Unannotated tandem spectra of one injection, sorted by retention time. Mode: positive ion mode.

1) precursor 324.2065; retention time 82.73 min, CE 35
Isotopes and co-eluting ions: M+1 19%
212.1461|5,268.1524|100,306.4905|1

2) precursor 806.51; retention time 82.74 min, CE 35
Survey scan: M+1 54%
546.2188|11,587.4032|13,594.1606|9,629.5096|31,630.4783|21,647.6740|29,670.0679|84,670.6780|24,688.4873|21,752.5853|48,770.2759|80,771.0166|12,787.3938|24,788.3459|100

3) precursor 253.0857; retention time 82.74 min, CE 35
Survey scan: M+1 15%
121.1198|8,129.1252|12,151.0612|95,154.9740|8,161.0758|12,167.2010|10,183.0041|10,193.0880|18,196.9945|21,211.1982|14,217.1684|42,225.2362|34,235.2917|100,238.0981|16

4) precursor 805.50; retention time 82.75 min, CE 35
352.7613|44,452.8278|53,527.5537|33,587.4485|56,594.8941|21,628.4265|48,646.4922|19,650.7128|22,668.5448|34,669.5462|61,686.5023|68,687.6420|100,751.5028|36,787.5645|74

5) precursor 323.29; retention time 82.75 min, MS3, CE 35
120.9315|10,157.0281|9,168.9924|16,183.1250|26,195.0695|9,197.0274|11,205.3130|10,245.1775|36,247.2371|28,253.1598|9,281.2577|11,287.3068|31,295.2034|14,305.2869|100

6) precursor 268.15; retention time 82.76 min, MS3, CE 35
184.1409|1,212.0492|100,252.2562|5

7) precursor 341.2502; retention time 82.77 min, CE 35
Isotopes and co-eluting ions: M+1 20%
135.0723|1,147.0246|2,149.0595|2,161.0357|2,175.0913|1,189.0776|1,203.0966|1,245.1862|2,247.3020|4,299.2291|1,305.3144|3,323.2350|100

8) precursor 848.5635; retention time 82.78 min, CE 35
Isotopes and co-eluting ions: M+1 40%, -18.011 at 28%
351.2919|4,367.2327|6,536.6970|6,547.1088|5,688.9340|6,727.5334|4,729.5955|18,730.5412|4,733.6884|6,793.7299|8,811.5103|9,812.5574|19,830.4277|100,831.1700|7

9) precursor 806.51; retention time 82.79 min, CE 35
587.3563|20,629.5782|24,630.6022|13,647.6473|10,651.9329|12,652.6708|20,670.6411|51,688.4554|24,709.3356|11,727.3317|11,752.3542|28,770.3447|100,788.1124|63,788.7167|44

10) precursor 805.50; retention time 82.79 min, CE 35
546.5234|38,586.3209|48,587.4532|58,628.5046|25,647.4937|22,668.5148|100,669.5118|68,686.3394|69,687.3032|79,750.4129|17,769.5792|54,786.4346|81,787.3618|70,788.3518|27

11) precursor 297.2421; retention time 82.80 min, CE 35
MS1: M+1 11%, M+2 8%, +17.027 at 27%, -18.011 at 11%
123.0424|2,146.9409|2,183.1660|2,195.1993|2,197.0179|7,209.2529|3,214.9931|1,219.1640|2,225.1273|4,237.1858|2,239.2130|12,251.1349|4,261.0800|4,279.2011|100

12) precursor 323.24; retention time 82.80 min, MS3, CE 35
108.9290|22,116.9560|28,122.8683|32,169.1372|32,170.9977|29,176.9893|32,183.2484|54,197.0854|23,211.2119|40,245.0408|63,247.1613|100,249.2574|25,281.4038|36,305.3419|91

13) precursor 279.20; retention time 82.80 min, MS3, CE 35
97.0796|34,120.9532|18,135.0804|10,155.0240|18,163.1728|15,168.8348|28,197.3103|10,203.1610|20,205.0998|10,219.1783|10,221.2145|52,237.3003|27,243.2108|17,261.2933|100

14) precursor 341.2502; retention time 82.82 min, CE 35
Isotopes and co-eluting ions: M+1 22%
109.0541|1,120.9887|2,135.1315|2,147.0374|2,149.0485|1,160.9828|1,175.1145|1,231.1870|1,247.2025|6,299.2751|1,305.2036|2,323.2428|100

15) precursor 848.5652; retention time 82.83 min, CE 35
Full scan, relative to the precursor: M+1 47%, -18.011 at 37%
482.9777|5,625.3281|4,728.3939|6,729.5436|29,730.5537|8,782.9595|6,793.8780|5,794.5159|9,809.9670|7,811.8876|15,812.6342|7,829.6260|46,830.5668|100,831.3050|18

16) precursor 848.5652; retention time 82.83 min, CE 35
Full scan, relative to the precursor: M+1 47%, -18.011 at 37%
501.7325|7,536.8161|8,539.6653|11,589.6406|20,709.1542|8,713.0936|8,727.3012|8,751.0251|8,795.8605|18,812.6074|29,813.5479|26,830.8661|100,831.6981|65,832.3834|24

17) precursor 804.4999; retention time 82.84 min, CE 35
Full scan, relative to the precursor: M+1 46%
546.2632|36,586.3973|85,587.4178|74,627.6986|29,651.3926|23,664.7347|21,668.4485|72,669.5117|100,686.3988|57,687.3547|59,768.5945|65,769.5036|41,786.3961|99,787.4169|64

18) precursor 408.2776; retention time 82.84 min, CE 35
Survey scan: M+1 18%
180.9617|12,252.9683|13,255.2633|17,265.1300|13,269.1822|9,271.0631|18,286.9274|20,323.2394|20,341.3136|60,359.1491|9,372.4391|15,373.2063|16,390.3380|100,391.1185|29

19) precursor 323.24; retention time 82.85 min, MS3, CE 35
137.1110|8,149.1253|11,168.9880|13,183.2135|18,197.2073|16,204.9961|9,209.2482|9,211.0686|10,245.3105|34,247.2504|39,267.2931|19,287.2228|22,295.1882|15,305.2981|100

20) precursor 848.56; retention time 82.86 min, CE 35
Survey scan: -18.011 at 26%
420.1874|7,536.3118|6,672.5051|4,728.5327|6,729.4243|14,730.5403|15,738.0165|3,794.2649|3,811.9045|19,812.7020|4,825.6104|7,829.6506|26,830.5522|100,831.4202|4

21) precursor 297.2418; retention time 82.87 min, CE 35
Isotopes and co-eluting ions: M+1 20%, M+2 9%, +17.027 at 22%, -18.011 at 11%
109.0082|1,127.1432|1,138.9614|3,182.9424|2,197.0200|5,209.2126|1,211.1320|2,225.2152|2,237.1772|3,239.2446|8,251.2065|4,255.2880|3,261.1902|6,279.1597|100

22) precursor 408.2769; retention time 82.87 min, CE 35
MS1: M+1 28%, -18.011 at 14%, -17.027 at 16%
196.8610|10,209.1312|11,265.0695|15,271.1113|16,273.2687|9,323.2480|18,341.4055|77,348.4255|9,362.0638|10,372.8859|25,380.3951|14,387.9768|10,390.3599|100,391.3006|73

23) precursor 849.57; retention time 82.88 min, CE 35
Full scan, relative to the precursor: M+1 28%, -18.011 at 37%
289.8244|8,557.4489|15,591.2769|21,619.3712|18,654.3949|34,690.3002|6,734.1714|8,765.3579|10,787.6205|7,802.9557|8,812.2899|5,813.5486|6,814.2697|8,831.2809|100

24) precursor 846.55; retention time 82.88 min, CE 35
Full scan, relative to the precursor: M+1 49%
619.7210|5,625.5118|3,688.5733|12,706.6042|3,728.4278|93,741.2003|3,746.2698|3,792.7003|7,806.3572|4,810.3891|62,811.4921|6,827.8524|27,828.5475|100,829.6046|7

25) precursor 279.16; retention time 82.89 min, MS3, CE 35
94.9752|17,159.1566|10,165.1634|17,169.1213|18,182.9231|27,195.4557|9,200.1821|8,203.0844|14,219.3031|8,221.1880|62,237.1922|10,243.1575|36,251.3459|8,261.3172|100

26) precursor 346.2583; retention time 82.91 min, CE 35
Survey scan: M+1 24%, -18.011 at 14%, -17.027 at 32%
235.0929|13,237.2502|17,241.1541|22,253.2076|23,268.9567|15,275.3333|43,279.2619|31,293.1862|56,310.1941|50,311.1338|21,315.1163|28,327.2554|18,328.2226|99,329.0515|100

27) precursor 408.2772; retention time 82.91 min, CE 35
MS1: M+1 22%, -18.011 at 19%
153.1198|9,173.1089|14,265.1646|9,299.3667|9,313.3495|8,319.2216|11,320.0962|13,330.3537|11,341.3530|100,353.2567|20,358.8256|19,372.9326|25,390.3254|72,391.2555|33

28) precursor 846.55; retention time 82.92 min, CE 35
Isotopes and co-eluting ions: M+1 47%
394.0087|4,552.7189|3,636.6820|4,688.4161|19,727.8401|7,728.5222|49,766.6470|7,792.6765|12,800.6043|2,810.4872|52,828.5187|100

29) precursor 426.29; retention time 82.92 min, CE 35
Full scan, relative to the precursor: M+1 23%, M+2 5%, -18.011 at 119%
197.1420|11,224.7782|9,263.2376|8,265.2634|13,288.0035|16,311.9980|17,328.3373|21,342.4255|11,353.8196|14,368.3879|8,388.3823|6,390.2504|8,408.3265|100,409.2210|13

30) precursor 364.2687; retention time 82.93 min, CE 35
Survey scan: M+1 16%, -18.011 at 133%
111.1510|37,121.1123|38,155.1925|31,165.0300|27,179.1651|26,235.2178|74,237.2898|51,288.9628|42,305.1314|26,315.2073|52,322.7133|55,329.0417|84,345.7957|100,354.8587|27

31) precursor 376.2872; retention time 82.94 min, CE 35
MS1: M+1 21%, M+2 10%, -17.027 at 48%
149.0768|5,159.0301|3,191.1012|2,251.8708|2,273.2366|3,281.1033|3,299.0520|5,327.2689|9,331.0132|6,334.8621|2,341.2999|100,358.2664|13,359.0635|56,367.2620|5

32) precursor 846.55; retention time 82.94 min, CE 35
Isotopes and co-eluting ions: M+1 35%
472.2578|4,493.8266|5,688.0952|5,689.2773|5,728.4588|100,734.5727|5,737.3669|2,792.3119|10,810.5131|64,828.4385|40

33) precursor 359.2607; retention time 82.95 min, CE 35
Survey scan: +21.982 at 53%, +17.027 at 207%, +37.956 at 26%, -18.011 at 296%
187.0170|1,200.8998|1,213.2253|3,239.0991|1,265.2729|13,266.0502|3,291.2568|1,307.3051|1,315.3718|6,323.2239|6,328.2430|2,341.2198|100,342.1969|2

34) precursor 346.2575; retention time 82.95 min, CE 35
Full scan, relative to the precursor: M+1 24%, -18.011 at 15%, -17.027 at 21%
149.0079|25,181.1642|28,197.0759|18,213.2134|23,226.9441|19,239.0004|30,275.1981|24,279.2813|32,293.1447|31,305.3142|31,310.8611|46,315.1266|18,328.2760|58,328.9299|100

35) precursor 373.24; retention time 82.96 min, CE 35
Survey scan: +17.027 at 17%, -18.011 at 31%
135.1271|5,147.8802|6,161.0202|5,172.8530|14,177.9674|4,246.8558|8,279.2533|48,283.1408|3,287.7642|4,327.0220|7,329.1877|3,337.3378|13,339.3713|13,355.2089|100

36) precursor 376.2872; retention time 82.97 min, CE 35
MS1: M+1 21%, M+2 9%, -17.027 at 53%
133.0301|8,162.1357|8,197.1729|7,221.1681|9,226.0957|6,309.0214|8,313.1525|10,317.2663|11,327.1573|23,334.6691|4,341.2603|100,344.9271|5,357.7517|20,359.4074|11

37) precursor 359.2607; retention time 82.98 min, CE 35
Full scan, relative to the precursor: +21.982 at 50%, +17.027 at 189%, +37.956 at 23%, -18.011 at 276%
190.9456|2,224.9316|1,247.2469|8,251.2885|17,265.2910|8,287.0350|1,291.1761|2,300.9877|1,313.0983|2,315.2558|2,323.2309|2,327.4006|2,341.2286|100,349.7448|2

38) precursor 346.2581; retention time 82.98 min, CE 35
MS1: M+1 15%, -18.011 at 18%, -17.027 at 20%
141.9368|28,167.2012|27,197.2075|28,205.2306|12,234.9291|13,253.1366|25,275.0166|60,279.1946|51,293.0564|36,297.0909|18,310.1914|40,315.1606|32,328.0537|100,328.9822|93

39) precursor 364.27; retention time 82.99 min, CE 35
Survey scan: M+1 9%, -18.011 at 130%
146.9954|34,149.0638|56,179.2106|15,245.9570|24,254.7939|13,282.9573|23,289.9721|18,295.2171|30,296.7529|34,305.1143|24,327.1132|17,329.0566|29,346.1642|100,347.2386|74

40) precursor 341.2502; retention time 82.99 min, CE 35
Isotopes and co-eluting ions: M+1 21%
176.9335|1,247.1667|3,300.3271|1,307.3333|4,323.3037|1,325.2854|100,326.3708|1

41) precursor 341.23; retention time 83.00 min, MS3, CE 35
105.0640|8,108.8394|8,121.1285|15,137.0202|6,187.2513|9,201.1403|6,205.2372|16,233.1859|28,247.2853|11,251.2100|41,253.5644|9,254.9119|15,281.4775|18,323.3882|100

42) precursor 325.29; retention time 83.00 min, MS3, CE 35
108.9094|6,121.1946|7,151.1979|4,168.4793|6,169.1127|5,181.0356|5,184.9592|10,207.2426|4,225.2859|10,245.2473|8,247.1915|33,278.9829|4,281.4760|4,307.3463|100

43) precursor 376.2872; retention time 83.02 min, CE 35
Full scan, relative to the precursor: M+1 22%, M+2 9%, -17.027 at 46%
134.8470|9,137.0338|9,185.1581|16,225.1643|14,231.2831|9,256.3148|10,326.9196|59,330.1742|17,333.2414|11,340.7244|34,345.2442|23,358.3734|94,359.1536|100,367.8480|15

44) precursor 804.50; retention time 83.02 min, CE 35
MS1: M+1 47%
545.5858|6,546.4921|18,586.4815|28,627.4590|19,645.4201|15,654.5528|9,668.4345|69,686.4985|29,732.6729|7,749.9733|6,768.3740|25,786.2834|100,787.3694|6,794.7300|7

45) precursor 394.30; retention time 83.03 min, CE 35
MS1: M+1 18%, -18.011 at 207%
122.8719|16,135.1029|8,213.1413|11,239.0699|8,244.9476|7,257.1164|18,271.1188|26,294.2251|6,306.0094|13,327.1478|35,341.4216|100,359.2577|19,376.0305|74,376.9586|38

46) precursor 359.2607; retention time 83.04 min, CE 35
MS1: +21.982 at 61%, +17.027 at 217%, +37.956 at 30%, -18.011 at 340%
146.9499|2,211.0503|2,245.1324|2,247.1965|3,251.1720|21,259.1971|1,265.2161|15,310.2657|2,323.3392|5,341.2693|100,347.3461|2

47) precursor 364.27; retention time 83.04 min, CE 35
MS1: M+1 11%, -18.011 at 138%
123.1468|25,152.9522|23,185.0473|30,193.2040|25,295.0899|38,306.3000|20,315.0887|39,318.0613|16,320.2980|26,328.1565|25,329.1530|36,332.9083|16,346.0148|92,347.0331|100

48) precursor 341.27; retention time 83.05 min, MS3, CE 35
120.9515|8,135.0220|21,149.1876|8,158.8219|11,173.2283|9,184.9969|8,233.2477|33,243.1820|8,247.1853|18,251.1435|57,266.8953|7,295.4734|11,311.4796|6,323.2731|100

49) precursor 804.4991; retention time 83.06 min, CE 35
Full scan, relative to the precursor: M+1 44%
546.3807|10,586.5562|18,609.5159|8,627.0899|8,627.8793|10,628.6683|15,645.4843|20,650.4329|10,668.5510|48,686.4171|44,725.2706|6,750.3947|22,768.4073|66,786.3854|100

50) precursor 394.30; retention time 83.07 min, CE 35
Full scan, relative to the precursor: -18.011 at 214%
233.2549|12,239.1752|12,240.9695|8,264.0950|6,271.0724|9,273.2596|13,275.9935|5,294.2352|7,299.1719|9,336.2278|8,341.3082|100,352.9978|9,363.3346|11,376.1569|88

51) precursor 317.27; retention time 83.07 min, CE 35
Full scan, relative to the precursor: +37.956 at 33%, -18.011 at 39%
150.9263|13,168.2078|7,223.1621|6,241.0201|9,261.3039|9,267.9080|4,271.8990|5,273.0324|15,275.9187|24,281.0168|6,289.0697|6,299.0934|100

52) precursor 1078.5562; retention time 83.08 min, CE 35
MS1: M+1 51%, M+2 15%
349.1799|34,534.2272|100,545.6332|30,581.3474|62,587.8473|30,599.0585|48,654.2377|43,692.2704|87,723.6182|53,729.6227|45,749.0661|46,841.6123|29,904.2119|33,1059.4907|78

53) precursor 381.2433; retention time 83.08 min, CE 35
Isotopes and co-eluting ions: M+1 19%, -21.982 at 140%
187.0020|1,244.7217|2,251.1596|1,287.2437|3,307.2601|2,326.3724|2,333.1505|1,335.3801|11,340.0290|5,343.2115|3,345.3434|3,346.0248|1,363.3686|100,364.2857|1

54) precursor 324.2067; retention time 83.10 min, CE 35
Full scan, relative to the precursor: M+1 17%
212.1563|3,268.1304|100

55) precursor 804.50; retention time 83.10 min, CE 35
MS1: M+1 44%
376.9178|13,505.7708|13,546.3911|15,586.4973|19,595.1642|15,627.4692|25,630.4926|15,645.3596|34,650.6328|17,668.2858|38,686.4884|37,750.5009|47,768.5464|100,786.4249|67

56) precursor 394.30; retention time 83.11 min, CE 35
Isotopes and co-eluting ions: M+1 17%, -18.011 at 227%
215.0940|8,250.2898|10,258.9164|12,264.0802|10,271.2473|7,287.9760|13,323.2128|10,327.1581|13,341.2627|60,351.7942|9,363.1547|28,370.7780|13,376.2778|100,377.2646|7

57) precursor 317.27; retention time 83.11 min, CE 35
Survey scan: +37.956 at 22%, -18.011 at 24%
93.0709|11,125.0377|12,151.1252|65,168.9236|5,172.8324|9,188.8787|9,205.1414|4,211.2123|5,261.1865|28,269.7659|10,271.1889|5,299.1978|100,299.8512|5,308.9745|37

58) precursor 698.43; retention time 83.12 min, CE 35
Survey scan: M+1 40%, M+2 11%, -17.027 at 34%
339.2202|29,341.0394|20,357.2312|60,388.3874|14,553.0461|24,567.2934|13,615.1177|15,617.1306|30,643.5482|34,644.8584|15,662.7471|22,679.5547|90,680.5050|100,686.4989|44

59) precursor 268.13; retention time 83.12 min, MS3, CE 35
184.0456|1,212.0819|100,252.0862|5

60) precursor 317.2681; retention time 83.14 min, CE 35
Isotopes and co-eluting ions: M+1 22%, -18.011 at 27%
143.0364|5,231.0608|11,263.1197|14,268.0829|7,275.1888|7,281.2163|29,299.1081|100,299.7559|24,313.2039|16

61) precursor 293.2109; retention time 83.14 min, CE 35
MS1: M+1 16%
145.1315|4,146.9554|2,163.0876|5,164.9494|4,171.1081|10,205.1180|5,223.1558|58,229.2080|4,235.2188|3,239.1121|4,247.2794|6,251.2477|6,257.2207|7,275.2385|100

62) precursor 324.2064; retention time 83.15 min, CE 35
212.0746|4,268.1605|100

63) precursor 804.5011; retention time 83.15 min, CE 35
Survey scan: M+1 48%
629.5502|10,630.3532|29,648.4545|11,652.7422|13,670.0866|29,670.6982|34,688.2706|26,709.5074|10,752.1124|24,752.7535|13,769.9652|18,770.5854|91,787.8347|18,788.4693|100

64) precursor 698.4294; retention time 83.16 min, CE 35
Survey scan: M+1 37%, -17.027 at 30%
357.0590|50,363.6747|26,423.4744|28,484.1313|19,503.0711|20,518.5530|56,519.5367|18,540.4247|22,599.5545|37,648.2730|20,650.9262|35,666.4238|20,679.8286|100,680.6232|27

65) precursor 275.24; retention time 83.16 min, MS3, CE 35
130.9940|18,145.0716|19,146.9799|16,149.0490|25,155.0632|44,163.1293|15,171.1143|13,175.0786|13,215.1961|18,229.1329|31,233.0925|16,239.2349|60,247.2226|17,257.3452|100

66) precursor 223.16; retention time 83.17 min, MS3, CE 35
94.8566|17,120.9276|4,131.0573|3,133.1197|3,135.1117|4,145.0029|13,147.2697|2,159.1194|6,163.0365|51,169.0279|8,177.0222|7,181.0163|1,186.9510|27,205.1191|100

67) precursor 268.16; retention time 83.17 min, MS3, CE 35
184.1623|1,212.0568|100,252.1374|9

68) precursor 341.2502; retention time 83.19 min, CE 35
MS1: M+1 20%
121.1010|2,135.0885|2,147.0424|1,148.9863|1,161.0475|2,174.9295|1,189.1920|2,231.0217|1,247.1782|4,305.3314|2,323.2823|100

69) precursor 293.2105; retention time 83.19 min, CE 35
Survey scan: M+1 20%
134.9239|2,145.1647|3,152.9988|2,163.0978|8,164.9973|8,171.0480|7,187.1247|5,205.0820|4,223.0993|44,229.2527|2,234.9641|3,251.2089|2,257.2307|11,275.2320|100

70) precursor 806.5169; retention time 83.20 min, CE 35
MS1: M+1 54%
507.4089|5,611.5002|7,629.7736|14,630.5572|38,647.7128|13,648.3801|23,652.6717|10,664.6096|4,670.5895|34,688.3401|12,709.5052|5,752.3049|23,770.3425|75,788.2742|100

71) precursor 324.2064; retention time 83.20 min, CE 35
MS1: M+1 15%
212.1249|2,268.1987|100,306.3236|1

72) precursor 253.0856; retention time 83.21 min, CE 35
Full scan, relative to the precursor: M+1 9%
129.0380|32,135.0629|20,150.8739|100,151.8749|13,168.8792|13,174.9287|20,194.9414|15,197.0782|9,208.8910|14,217.1607|18,225.1492|60,231.8959|10,235.1955|95,238.1428|44

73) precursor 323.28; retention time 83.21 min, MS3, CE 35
121.0152|8,134.9798|10,149.0246|13,163.1193|9,169.0293|8,183.0681|11,197.1251|10,209.1259|8,245.2689|35,247.2224|46,281.2151|13,287.2243|20,295.2596|9,305.3323|100

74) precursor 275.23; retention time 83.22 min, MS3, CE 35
105.1023|10,131.1507|10,133.0087|11,144.9853|13,159.1280|20,163.1077|15,173.0559|14,177.3320|10,183.1121|15,193.1291|13,215.0507|13,229.2482|16,239.1525|39,257.2744|100

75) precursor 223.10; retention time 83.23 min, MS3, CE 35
109.2490|2,116.9219|2,121.0043|3,122.9372|5,141.0218|5,145.1829|9,159.1626|9,160.9112|3,163.0588|75,169.2098|3,177.1113|9,181.2162|3,187.0357|10,205.1672|100

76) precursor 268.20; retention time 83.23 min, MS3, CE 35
184.1033|3,212.0702|100,252.2267|5

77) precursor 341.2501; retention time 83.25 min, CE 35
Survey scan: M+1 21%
121.0547|2,147.1090|1,149.0480|1,161.0699|2,217.2017|2,231.1570|1,271.1118|1,323.3224|100

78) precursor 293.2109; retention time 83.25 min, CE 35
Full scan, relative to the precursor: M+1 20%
149.1073|3,159.1210|3,163.1264|7,165.1311|4,171.0236|6,187.1406|3,205.1438|5,223.1367|45,229.2841|3,237.2278|3,239.2596|3,247.1559|5,257.1798|8,275.1936|100

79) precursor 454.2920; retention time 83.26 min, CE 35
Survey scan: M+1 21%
293.6973|1,313.3350|100,436.4408|6

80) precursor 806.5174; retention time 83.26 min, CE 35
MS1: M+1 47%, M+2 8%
611.6703|6,612.4749|10,629.4641|7,630.4947|25,647.6263|13,648.3860|11,652.5662|9,670.5060|51,688.5323|18,689.1702|7,734.4761|10,752.5235|36,770.4614|100,788.4799|67

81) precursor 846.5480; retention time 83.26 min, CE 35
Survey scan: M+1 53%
301.0844|10,485.7146|14,689.5984|23,690.4247|14,729.4339|39,730.6237|44,787.4373|10,794.0725|16,811.4365|31,812.3046|39,813.0105|19,829.4116|51,830.5957|100,831.4356|10

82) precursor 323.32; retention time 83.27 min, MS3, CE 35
118.9840|5,121.0195|6,130.9659|6,135.0216|7,183.1149|10,197.1256|5,205.1845|8,217.2453|6,223.2055|11,245.3137|28,247.1815|29,267.2498|7,287.1862|6,305.2439|100

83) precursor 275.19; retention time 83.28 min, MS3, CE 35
133.1742|7,145.0887|15,146.9933|13,149.0568|9,155.0269|12,158.9930|19,173.0003|17,197.0089|8,217.1941|11,229.2590|6,233.2015|9,239.2675|20,247.3066|15,257.2183|100

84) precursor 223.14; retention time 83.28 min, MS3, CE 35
94.9335|5,108.8589|2,134.9956|3,145.0300|11,147.1196|8,159.0273|15,163.0818|100,169.0887|9,176.9695|11,186.9836|35,195.0562|2,205.1673|90

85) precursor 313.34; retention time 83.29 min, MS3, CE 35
94.8897|10,97.0197|6,108.8670|27,111.0968|6,123.1169|15,124.9387|5,136.9905|7,165.2664|10,176.9758|4,200.7622|8,221.0591|12,239.1912|51,257.1739|100,274.7483|7

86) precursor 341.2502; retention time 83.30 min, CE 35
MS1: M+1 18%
120.9584|2,135.0527|2,147.0033|1,149.1218|1,159.0752|1,160.9882|3,175.1346|2,245.2995|2,247.3134|4,299.2961|1,305.3820|1,323.2810|100

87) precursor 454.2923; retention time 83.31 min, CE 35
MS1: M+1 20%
313.2867|100,435.4132|2,436.2955|7

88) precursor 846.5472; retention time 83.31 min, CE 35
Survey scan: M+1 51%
382.0402|3,688.5258|46,689.5435|1,696.1334|2,706.5179|1,725.3071|2,728.4611|27,729.7114|1,766.5120|2,792.3969|9,810.4749|50,812.5661|2,827.9478|5,828.6054|100

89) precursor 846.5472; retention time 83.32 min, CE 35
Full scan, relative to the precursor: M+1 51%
688.4227|13,689.5140|33,690.6861|45,729.4778|37,730.4280|30,731.5507|8,776.1560|7,787.1282|7,793.5788|7,811.5082|29,812.7191|55,828.8669|15,829.8188|49,830.5292|100

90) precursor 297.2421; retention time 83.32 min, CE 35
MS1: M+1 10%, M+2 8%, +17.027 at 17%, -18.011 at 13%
139.1019|2,151.0807|2,183.0769|2,197.1542|5,211.0569|4,219.2787|1,225.0794|3,227.2112|1,233.1483|3,237.2147|4,239.1767|12,251.2763|3,261.1076|4,279.2305|100

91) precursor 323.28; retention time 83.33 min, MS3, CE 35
108.9453|16,124.8857|13,135.1265|31,149.1143|32,157.0176|13,183.0301|30,195.1523|30,211.1890|16,245.1959|25,247.2498|38,267.1533|32,287.1977|17,295.3403|16,305.1881|100

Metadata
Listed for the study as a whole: food metagenome, blank sample
Instrument: LTQ-FT (Thermo Fisher Scientific)
Run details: food: Tofu; organism: food metagenome
Data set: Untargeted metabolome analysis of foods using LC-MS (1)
